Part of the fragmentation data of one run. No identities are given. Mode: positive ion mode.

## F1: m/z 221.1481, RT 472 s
{"masses": [107.0529, 135.1464, 137.1443, 143.0530, 145.1128, 145.9907, 151.0666, 160.9911, 162.9599, 163.2099, 165.0418, 170.9994, 174.0307, 175.0934, 177.0101, 189.1514, 191.1203, 193.1634],
 "heights": [53, 24, 21, 34, 36, 14, 51, 100, 15, 15, 84, 28, 23, 48, 22, 16, 60, 71]}

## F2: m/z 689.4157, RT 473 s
{"masses": [192.0901, 220.0341, 355.1523, 369.1309, 395.1818, 396.1812, 423.1748, 424.1330, 458.1266, 494.0794, 621.1737, 622.1511, 669.1821, 669.4535, 670.1210, 671.0930, 671.2880, 672.2145],
 "heights": [16, 11, 13, 15, 17, 5, 100, 19, 11, 4, 7, 4, 8, 4, 6, 5, 3, 8]}

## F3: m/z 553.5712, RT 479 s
{"masses": [285.1159, 463.1971, 464.2045, 481.1340, 517.1854, 518.1810, 519.2317, 535.1849, 536.1768, 537.1471],
 "heights": [7, 28, 9, 6, 60, 19, 6, 100, 33, 3]}

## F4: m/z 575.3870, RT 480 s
{"masses": [477.1934, 503.1514, 504.1494, 505.1707, 547.1290, 557.1696, 558.1805],
 "heights": [7, 100, 36, 6, 8, 20, 7]}

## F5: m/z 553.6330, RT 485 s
{"masses": [255.1017, 285.1986, 300.1885, 301.2066, 463.1464, 517.2210, 518.1802, 535.1814, 536.1663],
 "heights": [9, 3, 100, 14, 5, 20, 8, 20, 6]}

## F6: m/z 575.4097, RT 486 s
{"masses": [429.2128, 477.1924, 503.1236, 504.1510, 505.1300, 529.1806, 530.1575, 548.1653, 556.2676, 557.1503, 558.1648, 559.1864],
 "heights": [3, 4, 100, 32, 8, 7, 4, 4, 9, 27, 10, 4]}

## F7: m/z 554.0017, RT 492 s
{"masses": [255.1736, 285.1977, 295.0920, 298.1627, 300.1960, 301.2249, 355.0278, 463.1708, 464.1974, 481.1432, 509.1110, 517.1766, 518.2825, 519.2015, 534.1945, 535.1909, 536.2284, 537.1382],
 "heights": [9, 5, 14, 7, 81, 8, 12, 23, 9, 12, 6, 56, 24, 8, 8, 100, 35, 16]}

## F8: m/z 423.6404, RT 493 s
{"masses": [223.0874, 277.1346, 295.1086, 324.3426, 351.1456, 355.1301, 356.1264, 369.1203, 387.2182, 393.0772, 394.0678, 401.1582, 402.1741, 403.1713, 404.2215, 405.2325, 406.1448, 407.1964],
 "heights": [21, 16, 51, 15, 39, 100, 27, 45, 13, 45, 16, 33, 29, 48, 17, 35, 17, 18]}

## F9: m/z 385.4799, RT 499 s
{"masses": [189.1746, 201.0712, 203.2166, 205.0239, 215.1248, 231.1243, 239.0566, 243.1496, 271.2207, 311.1472, 319.2217, 321.2336, 337.1547, 339.1922, 349.2292, 350.1532, 367.2008, 368.1759],
 "heights": [17, 17, 15, 16, 30, 24, 30, 18, 15, 15, 15, 34, 23, 24, 63, 15, 100, 27]}

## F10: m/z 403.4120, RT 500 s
{"masses": [187.0986, 189.1407, 201.1432, 215.1310, 231.1837, 237.1047, 259.1609, 289.1085, 319.2716, 337.2181, 339.2908, 349.2308, 350.2326, 357.1730, 367.2605, 368.2206, 385.2387, 386.2234],
 "heights": [5, 6, 5, 6, 6, 4, 4, 5, 5, 5, 4, 16, 8, 7, 66, 12, 100, 23]}

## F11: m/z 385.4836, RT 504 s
{"masses": [161.1470, 185.1227, 187.1446, 201.1652, 213.1733, 215.1339, 217.1400, 231.1675, 267.1910, 309.2205, 321.2281, 337.1952, 339.2376, 349.1900, 350.2088, 365.1964, 367.2253, 368.1992],
 "heights": [9, 8, 8, 14, 18, 17, 8, 26, 8, 9, 18, 13, 20, 39, 11, 9, 100, 18]}

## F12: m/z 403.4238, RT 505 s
{"masses": [187.1070, 189.1534, 201.1304, 235.1560, 275.1671, 291.1700, 307.1801, 321.2164, 337.2177, 339.2013, 341.2267, 349.2104, 350.2275, 357.1967, 367.2221, 368.2381, 385.2157, 386.2538],
 "heights": [4, 4, 6, 4, 3, 4, 3, 4, 6, 8, 3, 18, 6, 3, 72, 18, 100, 17]}

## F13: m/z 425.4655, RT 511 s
{"masses": [271.1372, 339.1229, 353.2331, 355.1579, 356.0848, 367.1705, 368.0768, 369.1119, 381.1861, 383.1132, 393.1469, 394.1777, 405.1873, 406.0533, 406.3086, 407.1538, 408.2172, 409.1818],
 "heights": [7, 14, 9, 7, 7, 100, 9, 15, 11, 48, 13, 7, 38, 12, 16, 29, 11, 14]}

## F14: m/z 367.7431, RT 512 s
{"masses": [185.1111, 199.1277, 213.1585, 215.2337, 243.1371, 251.1119, 253.1379, 255.1602, 267.1631, 269.1436, 293.0612, 309.2610, 321.2119, 339.2420, 348.2343, 349.1743, 350.2532, 351.1720],
 "heights": [15, 15, 18, 12, 12, 12, 13, 13, 19, 15, 12, 15, 27, 15, 13, 100, 26, 20]}

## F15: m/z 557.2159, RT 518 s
{"masses": [501.1284, 502.2069, 529.1332, 530.1799, 531.2465, 538.1492, 539.2386],
 "heights": [18, 7, 100, 28, 5, 32, 4]}

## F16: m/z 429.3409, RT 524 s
{"masses": [247.0587, 345.1050, 351.2007, 369.0828, 383.1897, 384.1501, 385.2211, 387.1277, 388.1168, 395.1751, 396.1474, 409.2254, 410.2090, 411.1659, 412.2192],
 "heights": [3, 5, 3, 4, 7, 4, 6, 100, 28, 7, 4, 9, 6, 13, 6]}

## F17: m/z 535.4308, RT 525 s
{"masses": [279.1168, 285.0432, 329.0229, 411.1713, 463.1026, 465.0798, 479.0860, 481.1446, 495.1247, 507.2224, 516.2246, 517.2024, 518.1904, 519.1443],
 "heights": [9, 4, 4, 4, 9, 3, 19, 3, 3, 4, 6, 100, 41, 15]}

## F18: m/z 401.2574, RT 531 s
{"masses": [165.1444, 175.1512, 201.1673, 213.1656, 231.1310, 249.1329, 255.1851, 267.1743, 273.1472, 283.1835, 285.1932, 337.2421, 365.2044, 366.2078, 381.1867, 382.2049, 383.1943, 384.2053],
 "heights": [12, 10, 13, 13, 13, 10, 11, 13, 11, 10, 29, 16, 66, 12, 36, 11, 100, 32]}

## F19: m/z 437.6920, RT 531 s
{"masses": [155.0714, 213.1440, 271.1241, 283.1423, 285.1767, 303.0760, 365.2348, 367.0765, 377.2073, 383.1946, 392.1562, 393.2469, 395.1531, 403.2103, 409.1394, 418.1987, 419.2038, 421.2094],
 "heights": [19, 10, 11, 31, 20, 10, 16, 13, 28, 10, 14, 34, 11, 29, 15, 14, 23, 100]}

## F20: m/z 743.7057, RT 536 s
{"masses": [220.1200, 263.1060, 355.1326, 356.1959, 395.2336, 396.2122, 422.4284, 423.1582, 424.1672, 494.1592, 495.1748, 512.1768, 513.2140, 675.1833, 676.2147, 725.4074],
 "heights": [10, 5, 20, 3, 19, 9, 4, 100, 27, 4, 4, 15, 6, 13, 7, 4]}

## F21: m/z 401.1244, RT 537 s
{"masses": [201.1729, 213.0842, 215.1476, 227.1773, 229.1575, 231.1201, 267.1581, 273.0998, 285.1676, 325.1849, 337.1957, 339.2277, 363.2431, 365.1876, 381.2071, 382.2141, 383.2420, 384.2458],
 "heights": [14, 33, 23, 31, 22, 18, 27, 14, 28, 20, 34, 15, 16, 56, 83, 22, 100, 22]}

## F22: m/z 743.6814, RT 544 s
{"masses": [220.0476, 318.3616, 355.1479, 395.2228, 396.2213, 423.1551, 424.1462, 437.1302, 494.1631, 512.1559, 667.3010, 673.2415, 675.2419, 697.2601, 723.2327, 724.2787, 725.2114, 726.2993],
 "heights": [12, 5, 11, 18, 6, 100, 19, 4, 7, 9, 9, 25, 21, 7, 10, 8, 11, 14]}

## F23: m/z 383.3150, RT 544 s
{"masses": [213.1720, 215.1544, 217.1483, 225.2034, 231.1468, 241.1077, 243.0984, 251.0879, 255.1567, 293.1573, 319.2829, 335.2198, 337.2060, 347.1747, 353.2493, 363.1760, 365.1986, 366.2036],
 "heights": [19, 53, 22, 14, 13, 18, 21, 10, 13, 13, 19, 15, 44, 14, 22, 36, 100, 14]}

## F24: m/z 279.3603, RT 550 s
{"masses": [118.9892, 161.1863, 163.0960, 169.0531, 185.1472, 201.0512, 207.0849, 215.2090, 217.1369, 221.0673, 222.9982, 231.0841, 237.1411, 243.1785, 245.9887, 259.1204, 259.8965, 261.1894],
 "heights": [27, 39, 46, 34, 32, 59, 84, 26, 37, 65, 66, 51, 48, 81, 49, 100, 79, 54]}

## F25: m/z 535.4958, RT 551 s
{"masses": [279.1157, 280.1454, 518.2285, 519.1960],
 "heights": [100, 12, 3, 12]}

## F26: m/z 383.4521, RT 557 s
{"masses": [147.0840, 167.0780, 213.1053, 215.1288, 217.1767, 225.2615, 227.0869, 243.1352, 251.1022, 253.2303, 267.0894, 269.1900, 319.1666, 323.1997, 337.2399, 347.2651, 365.2148, 366.1881],
 "heights": [11, 21, 9, 43, 10, 10, 18, 9, 7, 7, 8, 8, 12, 9, 20, 11, 100, 21]}

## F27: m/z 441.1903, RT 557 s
{"masses": [207.0081, 229.0214, 257.1252, 265.1025, 281.1337, 283.1617, 377.2016, 393.2049, 395.1882, 403.2220, 405.1857, 406.2361, 421.2327, 422.3261, 423.2065, 424.2217],
 "heights": [7, 3, 3, 4, 4, 3, 7, 5, 5, 4, 14, 5, 40, 13, 100, 24]}

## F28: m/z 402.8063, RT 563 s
{"masses": [145.0912, 163.1492, 187.1323, 191.1774, 201.1132, 215.1519, 227.1270, 233.1180, 281.1907, 299.2285, 321.2042, 327.2092, 339.2333, 357.2682, 367.1936, 383.2059, 385.1943, 386.2150],
 "heights": [19, 17, 20, 18, 26, 20, 22, 27, 25, 31, 44, 24, 75, 90, 55, 26, 100, 27]}

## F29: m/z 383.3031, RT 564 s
{"masses": [200.1366, 215.1736, 225.1689, 239.1803, 241.1676, 242.1447, 243.1566, 257.1165, 267.1663, 269.1581, 317.1989, 335.2060, 336.2010, 345.1660, 353.2034, 363.1763, 364.1785, 365.1911],
 "heights": [16, 10, 11, 9, 23, 31, 35, 11, 18, 9, 18, 46, 14, 17, 11, 100, 35, 16]}

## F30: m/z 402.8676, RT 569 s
{"masses": [161.1784, 215.1260, 227.1797, 229.1337, 231.1414, 232.1793, 269.1682, 285.2288, 287.1709, 337.2338, 355.2593, 357.2156, 365.1997, 366.2057, 367.2092, 383.1830, 384.1980, 385.2300],
 "heights": [11, 15, 23, 16, 54, 12, 16, 12, 20, 23, 11, 20, 86, 27, 19, 100, 31, 40]}

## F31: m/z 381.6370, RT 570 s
{"masses": [201.1664, 227.1968, 229.1254, 239.1321, 241.1113, 243.1049, 265.1530, 267.1979, 293.1265, 307.1721, 317.2111, 323.1748, 335.1703, 336.1734, 345.1360, 363.2040, 364.1996, 365.1928],
 "heights": [17, 23, 18, 14, 12, 21, 12, 15, 27, 12, 19, 18, 45, 13, 20, 100, 32, 22]}

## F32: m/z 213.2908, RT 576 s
{"masses": [157.1039, 158.0529, 159.0215, 171.0611, 198.0839],
 "heights": [100, 7, 4, 58, 5]}

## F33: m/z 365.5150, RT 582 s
{"masses": [195.1203, 213.1169, 223.1172, 225.1538, 227.1783, 253.1813, 263.1670, 265.1332, 266.1225, 267.1943, 269.1606, 277.2043, 295.1100, 305.2678, 309.1509, 319.1895, 320.1935, 347.1701],
 "heights": [15, 56, 23, 24, 27, 26, 21, 26, 33, 28, 16, 28, 24, 30, 18, 100, 25, 40]}

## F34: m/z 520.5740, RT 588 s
{"masses": [184.0378, 502.3115, 503.2785, 504.3341],
 "heights": [28, 100, 29, 7]}

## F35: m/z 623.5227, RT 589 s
{"masses": [362.0824, 369.1153, 423.1840, 435.1118, 456.3594, 457.4095, 477.2644, 495.2130, 551.2532, 569.1404, 576.0114, 592.2781, 604.0536, 604.2966, 604.8963, 605.3425, 606.3290, 607.1958],
 "heights": [28, 31, 100, 35, 58, 31, 38, 47, 78, 64, 35, 69, 62, 46, 46, 80, 68, 39]}

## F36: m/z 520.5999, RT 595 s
{"masses": [184.0709, 265.0519, 266.0814, 451.2230, 473.2066, 485.2016, 491.0799, 501.2402, 502.3016, 503.2916, 504.2918],
 "heights": [32, 4, 13, 3, 6, 3, 3, 4, 100, 27, 4]}

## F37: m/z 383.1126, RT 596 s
{"masses": [187.1540, 213.1301, 215.1621, 225.1303, 227.1631, 229.1355, 231.1502, 239.1193, 243.1542, 319.2090, 321.1982, 323.2236, 337.2084, 347.1863, 353.2705, 363.2151, 365.1934, 366.2325],
 "heights": [14, 44, 12, 26, 20, 16, 18, 15, 35, 34, 20, 12, 32, 21, 11, 39, 100, 21]}

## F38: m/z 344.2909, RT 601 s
{"masses": [102.1347, 120.1226, 186.1597, 269.2278, 282.3094, 298.2990, 300.2983, 301.3156, 325.2461],
 "heights": [49, 100, 3, 4, 4, 3, 73, 9, 4]}

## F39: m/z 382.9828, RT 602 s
{"masses": [145.1244, 213.1265, 215.1987, 227.1499, 229.1140, 231.1290, 241.1781, 243.1222, 267.1794, 319.2357, 321.2350, 335.2593, 337.1913, 338.1839, 347.1920, 363.1470, 364.2005, 365.1889],
 "heights": [12, 47, 34, 24, 12, 23, 13, 15, 17, 15, 12, 11, 100, 20, 21, 54, 12, 57]}

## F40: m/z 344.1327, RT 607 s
{"masses": [119.0968, 159.1084, 173.0921, 187.1793, 215.1868, 216.1462, 227.1607, 228.1601, 229.1451, 230.2091, 237.1548, 247.1445, 251.2066, 255.1563, 267.2224, 307.2282, 308.2272, 325.2053],
 "heights": [15, 10, 11, 22, 37, 8, 18, 14, 42, 11, 24, 12, 9, 13, 11, 100, 14, 39]}

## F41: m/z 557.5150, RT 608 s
{"masses": [298.2119, 312.1324, 335.1215, 336.1982, 369.0223, 415.0531, 430.2556, 434.2972, 439.2600, 521.2653, 529.1533, 535.4282, 538.0591, 538.2743, 539.2468, 540.1816, 541.2805, 549.3030],
 "heights": [16, 5, 21, 7, 6, 5, 5, 6, 20, 7, 10, 6, 9, 7, 100, 46, 15, 6]}

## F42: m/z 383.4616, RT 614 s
{"masses": [135.0754, 157.0476, 187.0994, 203.1816, 213.1292, 214.1677, 215.1690, 227.1860, 231.1145, 267.1840, 285.2656, 305.1705, 319.1934, 325.1506, 337.1755, 338.1743, 365.1742, 366.2127],
 "heights": [7, 10, 9, 11, 100, 17, 11, 7, 75, 7, 7, 9, 11, 9, 12, 6, 57, 8]}

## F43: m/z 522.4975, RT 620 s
{"masses": [184.0195, 185.0244, 503.1761, 504.2829, 505.3398, 506.3421],
 "heights": [100, 4, 8, 95, 24, 5]}

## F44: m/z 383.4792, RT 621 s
{"masses": [145.0964, 153.0256, 173.1227, 179.1173, 187.1360, 213.1249, 215.1605, 216.2187, 227.1960, 229.2079, 241.1000, 295.1201, 305.2290, 319.2076, 323.2081, 337.1891, 365.2061, 366.1854],
 "heights": [13, 13, 11, 9, 9, 17, 90, 9, 25, 11, 8, 9, 8, 17, 8, 20, 100, 21]}

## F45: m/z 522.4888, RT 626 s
{"masses": [184.0734, 233.0728, 255.1305, 439.0887, 502.2740, 503.2289, 504.3061, 505.3087, 506.1554],
 "heights": [55, 6, 3, 4, 4, 7, 100, 30, 3]}

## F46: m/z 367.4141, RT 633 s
{"masses": [157.1172, 187.1527, 213.1850, 215.1694, 225.1714, 227.1897, 228.1805, 229.1926, 239.1438, 251.1752, 253.1828, 267.2263, 297.1485, 307.1932, 311.1527, 321.2406, 322.2150, 349.2115],
 "heights": [20, 24, 10, 20, 20, 100, 34, 42, 14, 12, 20, 11, 10, 29, 12, 61, 11, 30]}

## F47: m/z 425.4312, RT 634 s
{"masses": [363.2353, 364.1908, 365.2647, 407.2050, 408.2254],
 "heights": [100, 26, 5, 54, 12]}

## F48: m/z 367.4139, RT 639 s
{"masses": [157.1116, 173.1731, 187.1750, 201.1012, 225.0631, 227.1608, 228.1678, 229.1862, 251.1332, 253.1839, 267.1661, 271.1566, 297.1406, 307.2281, 311.1443, 321.2144, 322.2157, 349.2104],
 "heights": [10, 11, 19, 12, 14, 100, 26, 53, 13, 19, 13, 12, 13, 26, 11, 64, 17, 35]}

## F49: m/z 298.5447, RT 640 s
{"masses": [171.0261, 192.0219, 197.0189, 221.0838, 226.1156, 227.0361, 230.1157, 239.1784, 252.1153, 253.2723, 254.1157, 261.0844, 268.1591, 270.1154, 270.3072, 279.1456, 282.1782, 295.2089],
 "heights": [33, 7, 100, 8, 9, 47, 18, 10, 22, 8, 3, 37, 72, 22, 13, 4, 27, 13]}

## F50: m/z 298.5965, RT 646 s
{"masses": [140.9244, 184.1468, 243.2397, 279.1084, 280.1770, 281.1088],
 "heights": [47, 59, 26, 56, 13, 100]}

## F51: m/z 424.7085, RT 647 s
{"masses": [148.9579, 189.0017, 191.0619, 215.0974, 331.1626, 341.2662, 361.2693, 362.2511, 363.2371, 364.2251, 377.1547, 379.2321, 380.2901, 387.2356, 405.1761, 406.2044, 407.2053, 408.1818],
 "heights": [7, 6, 4, 4, 11, 9, 14, 4, 60, 15, 4, 28, 9, 6, 100, 32, 43, 13]}

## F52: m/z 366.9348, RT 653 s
{"masses": [171.1530, 173.1641, 187.1786, 213.1645, 215.1641, 225.1497, 227.1737, 228.1732, 229.1621, 251.1487, 253.1681, 265.1805, 266.1800, 267.1686, 268.1803, 307.2552, 321.2122, 349.1827],
 "heights": [14, 14, 17, 17, 46, 25, 100, 22, 28, 16, 18, 18, 15, 21, 30, 19, 59, 21]}

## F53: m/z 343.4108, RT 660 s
{"masses": [149.1580, 203.1455, 215.1543, 217.1630, 219.1216, 221.1003, 227.1682, 235.0956, 241.1485, 247.0889, 259.1592, 269.1437, 273.1282, 275.1294, 287.1404, 297.1673, 325.1873, 326.1984],
 "heights": [27, 57, 21, 23, 41, 21, 31, 47, 25, 25, 25, 27, 43, 24, 60, 30, 100, 26]}

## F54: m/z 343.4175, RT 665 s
{"masses": [149.1287, 189.1052, 191.2299, 193.0736, 203.1590, 215.1085, 219.0697, 221.1036, 227.1419, 235.0836, 241.1078, 247.0952, 259.1391, 269.1683, 273.0920, 287.1626, 297.1871, 325.1816],
 "heights": [27, 27, 22, 27, 68, 37, 34, 24, 63, 73, 25, 50, 30, 24, 32, 56, 33, 100]}

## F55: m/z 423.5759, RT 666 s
{"masses": [187.0992, 189.0001, 191.0280, 239.1085, 253.1284, 267.1307, 268.0824, 269.1071, 283.0862, 285.1427, 361.2348, 363.3201, 365.0767, 378.3499, 379.2261, 405.2113, 406.1703, 407.2236],
 "heights": [4, 5, 10, 6, 4, 5, 9, 8, 6, 7, 7, 4, 4, 4, 9, 100, 18, 20]}

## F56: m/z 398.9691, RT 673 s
{"masses": [144.1161, 165.0620, 213.1882, 215.0804, 239.1596, 255.1260, 257.2005, 269.0924, 285.1810, 293.2097, 303.1446, 311.1907, 353.2022, 355.2204, 367.2237, 374.2104, 379.2336, 381.2155],
 "heights": [14, 33, 15, 15, 11, 25, 20, 12, 36, 13, 11, 28, 33, 14, 35, 12, 62, 100]}

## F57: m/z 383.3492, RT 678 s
{"masses": [121.1121, 167.0912, 187.1512, 191.1324, 197.1472, 225.1940, 227.1472, 255.1892, 267.1766, 269.1990, 284.2179, 285.2034, 319.1888, 323.1925, 337.2036, 347.1788, 365.2177, 366.2204],
 "heights": [17, 17, 25, 20, 17, 22, 70, 28, 92, 22, 17, 32, 20, 22, 42, 26, 100, 29]}

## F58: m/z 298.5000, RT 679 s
{"masses": [100.0892, 186.1407, 198.0841, 199.0232, 203.0084, 210.9282, 226.2252, 233.1328, 241.1387, 243.1164, 245.2408, 251.2142, 252.0533, 255.2023, 279.1301, 279.3033, 281.1933, 282.1781],
 "heights": [25, 31, 21, 23, 40, 35, 23, 34, 23, 23, 30, 26, 28, 38, 100, 25, 32, 38]}

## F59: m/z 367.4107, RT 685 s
{"masses": [157.0668, 159.1158, 187.1400, 225.1787, 227.1223, 228.0859, 229.1402, 239.1755, 251.1205, 253.1674, 265.1212, 267.1875, 271.1562, 297.1560, 307.2100, 321.2169, 322.1947, 349.1838],
 "heights": [14, 11, 14, 17, 100, 29, 38, 12, 11, 16, 11, 9, 16, 8, 15, 71, 21, 23]}

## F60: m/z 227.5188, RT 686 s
{"masses": [145.1155, 157.0775, 158.0845, 171.1830, 185.0136, 209.0220, 211.1761],
 "heights": [4, 100, 5, 8, 6, 4, 21]}

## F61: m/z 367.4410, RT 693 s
{"masses": [157.1277, 187.1774, 215.1861, 225.1933, 227.1474, 228.2014, 229.1674, 230.1928, 251.1571, 253.1632, 271.0862, 279.1892, 297.0984, 307.1788, 311.1993, 321.2505, 322.2369, 349.1711],
 "heights": [19, 16, 13, 20, 100, 33, 44, 10, 11, 17, 12, 14, 14, 20, 15, 75, 19, 25]}

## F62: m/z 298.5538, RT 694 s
{"masses": [121.1040, 143.0529, 167.0218, 169.0216, 183.1778, 196.0529, 197.0918, 201.1780, 203.0533, 209.0033, 214.1466, 237.1639, 241.0217, 251.2504, 255.1567, 279.0159, 281.0214, 283.1160],
 "heights": [13, 9, 10, 9, 28, 25, 35, 11, 8, 31, 9, 14, 13, 100, 11, 46, 8, 10]}

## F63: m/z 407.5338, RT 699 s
{"masses": [145.1491, 175.0495, 215.1191, 389.1902, 390.1620],
 "heights": [6, 16, 5, 100, 20]}

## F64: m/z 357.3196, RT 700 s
{"masses": [154.9964, 167.0625, 203.1445, 204.1906, 219.0563, 227.1207, 229.0888, 233.0929, 247.1016, 249.1132, 261.1021, 263.2006, 283.1639, 287.0927, 301.2217, 311.1769, 339.1879, 340.2147],
 "heights": [20, 18, 35, 20, 19, 20, 17, 24, 24, 67, 46, 25, 29, 20, 21, 19, 100, 21]}

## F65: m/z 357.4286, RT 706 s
{"masses": [139.0563, 149.0655, 155.0492, 161.0437, 168.0362, 189.0789, 192.9430, 203.0935, 213.0146, 227.1433, 249.0858, 255.2091, 280.2130, 287.1614, 297.1352, 311.1453, 329.3990, 339.1448],
 "heights": [32, 36, 48, 24, 24, 27, 39, 57, 22, 21, 53, 22, 22, 100, 37, 40, 22, 77]}

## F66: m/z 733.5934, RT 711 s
{"masses": [227.1566, 235.1817, 267.1827, 305.2030, 321.2632, 367.2363, 368.2828, 581.3800, 582.3516, 669.2477, 670.5195, 687.4974, 688.4402, 697.3763, 698.3104, 698.4971, 715.3880, 716.4955],
 "heights": [25, 12, 18, 22, 25, 80, 15, 43, 15, 15, 12, 29, 23, 44, 18, 13, 100, 37]}

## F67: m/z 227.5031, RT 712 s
{"masses": [157.0956, 158.1155, 171.0171, 185.0555, 211.0989, 213.1961],
 "heights": [100, 7, 4, 10, 3, 11]}

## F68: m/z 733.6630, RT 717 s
{"masses": [225.1767, 227.1351, 251.0942, 307.2090, 321.2278, 349.1618, 365.2075, 367.2490, 368.2339, 581.3804, 669.3679, 687.4977, 688.4763, 697.4503, 698.5330, 713.3558, 715.4057, 716.4104],
 "heights": [17, 31, 14, 14, 23, 18, 12, 100, 18, 48, 13, 30, 14, 36, 12, 33, 81, 33]}

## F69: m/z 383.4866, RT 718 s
{"masses": [213.1673, 227.1319, 229.1895, 231.1702, 239.1622, 266.1850, 267.1716, 271.2000, 295.2091, 305.2069, 319.2257, 323.2068, 337.2160, 338.2476, 339.2414, 347.2210, 365.2353, 366.2484],
 "heights": [10, 13, 13, 8, 11, 12, 17, 14, 12, 8, 27, 18, 51, 9, 27, 20, 100, 21]}

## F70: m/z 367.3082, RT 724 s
{"masses": [157.1105, 187.1309, 215.1844, 225.1775, 227.1832, 228.1559, 229.1641, 251.1262, 253.2037, 265.1580, 267.1483, 268.2213, 279.1743, 297.1268, 307.2092, 321.2172, 322.2332, 349.2444],
 "heights": [19, 13, 42, 14, 100, 27, 29, 15, 17, 13, 14, 27, 12, 14, 22, 53, 13, 21]}

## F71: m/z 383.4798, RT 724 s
{"masses": [213.1537, 217.1538, 227.2299, 229.1281, 239.1444, 243.0749, 266.1395, 267.1854, 271.1658, 295.2364, 305.1643, 319.2297, 323.2131, 337.2217, 339.1984, 347.2251, 365.1995, 366.1729],
 "heights": [8, 8, 10, 15, 14, 8, 18, 15, 11, 15, 19, 23, 29, 31, 30, 25, 100, 14]}

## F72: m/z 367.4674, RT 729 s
{"masses": [147.1673, 157.1354, 187.1843, 215.1640, 225.1382, 227.1424, 228.1610, 229.1513, 251.1609, 253.1849, 255.1754, 265.1461, 268.2312, 279.1149, 285.1475, 307.1973, 321.2214, 349.2265],
 "heights": [12, 11, 13, 28, 14, 100, 36, 39, 13, 17, 9, 12, 18, 11, 10, 15, 57, 25]}

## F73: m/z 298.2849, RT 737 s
{"masses": [123.1224, 135.0845, 139.0841, 171.9278, 177.0840, 185.0224, 197.9903, 198.9905, 209.9905, 213.2092, 223.0223, 227.1181, 237.1765, 241.1178, 251.0223, 268.1782, 279.1938, 281.0217],
 "heights": [23, 23, 25, 21, 17, 21, 28, 60, 26, 45, 18, 25, 66, 47, 73, 41, 100, 15]}

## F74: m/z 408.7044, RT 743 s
{"masses": [183.2101, 199.1319, 209.0879, 211.1356, 212.1003, 225.0975, 251.1481, 265.1510, 269.1391, 270.1243, 279.1461, 281.1666, 285.1719, 389.2143, 390.1627, 390.8702, 391.2525, 392.2999],
 "heights": [5, 7, 5, 54, 6, 6, 6, 5, 83, 15, 5, 7, 13, 100, 24, 5, 28, 6]}

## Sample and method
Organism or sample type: Fungi
Mass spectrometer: amaZon X
Preparation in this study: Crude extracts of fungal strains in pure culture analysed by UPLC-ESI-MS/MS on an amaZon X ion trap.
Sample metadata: method: UPLC-ESI-MS/MS, amaZon X; material: crude extract of pure fungal culture; setting: root endosphere isolate
Title: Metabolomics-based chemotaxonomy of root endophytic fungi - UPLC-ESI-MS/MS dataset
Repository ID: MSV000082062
